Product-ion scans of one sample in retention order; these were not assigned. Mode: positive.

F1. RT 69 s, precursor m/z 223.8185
# High
180.988, 179.094, 164.968, 195.076, 121.037
# Mid
182.022, 203.963, 145.044, 191.928, 205.024

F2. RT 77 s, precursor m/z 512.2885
# High
163.052
# Mid
390.972, 502.965, 145.010, 446.987, 458.959, 476.929, 460.040, 224.954, 389.928

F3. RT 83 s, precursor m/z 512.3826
# High
163.046, 391.003, 502.896
# Mid
382.000, 391.944, 390.008, 494.968, 477.997, 368.981, 145.015

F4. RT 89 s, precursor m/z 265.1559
# High
247.146, 245.122, 162.084, 247.968, 133.022, 238.022
# Mid
219.053, 217.045, 220.974, 189.022

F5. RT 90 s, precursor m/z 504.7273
# High
383.031
# Mid
383.450, 417.038, 290.080, 445.229, 484.860, 435.335, 203.241, 381.866, 321.866

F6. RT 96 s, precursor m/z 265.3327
# High
245.165, 247.158, 229.122, 248.904, 246.215
# Mid
246.962, 177.033, 221.180, 203.081, 174.990

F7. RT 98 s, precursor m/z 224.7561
# High
181.004, 205.100
# Mid
195.022, 206.147, 163.054, 222.086, 182.106, 127.022, 179.209, 161.143

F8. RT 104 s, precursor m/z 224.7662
# High
181.011, 179.005, 205.008
# Mid
183.835, 143.022, 170.865, 153.074, 138.959, 133.084
# Low
111.952

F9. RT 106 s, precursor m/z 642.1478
# High
445.940
# Mid
366.971, 464.473, 381.983, 446.857, 380.993, 464.845, 353.004, 465.855, 465.149

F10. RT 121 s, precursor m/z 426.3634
# High
225.030, 223.051
# Mid
224.071
# Low
407.225, 393.104, 227.134, 408.928, 338.955, 409.249, 375.936

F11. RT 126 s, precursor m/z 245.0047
# High
120.033, 186.198, 215.048, 217.123, 227.039
# Mid
225.007, 201.243, 184.803, 156.972, 151.060

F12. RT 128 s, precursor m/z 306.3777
# High
288.092, 110.036
# Mid
289.063
# Low
217.889, 218.884, 111.070, 173.903, 167.156, 289.298, 277.026

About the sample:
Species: Fungi
Instrument: amaZon X
Preparation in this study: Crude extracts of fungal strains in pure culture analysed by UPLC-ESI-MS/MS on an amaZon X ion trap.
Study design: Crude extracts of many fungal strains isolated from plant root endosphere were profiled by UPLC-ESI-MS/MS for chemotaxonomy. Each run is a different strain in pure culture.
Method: UPLC-ESI-MS/MS, amaZon X
Material: crude extract of pure fungal culture
Setting: root endosphere isolate
Study: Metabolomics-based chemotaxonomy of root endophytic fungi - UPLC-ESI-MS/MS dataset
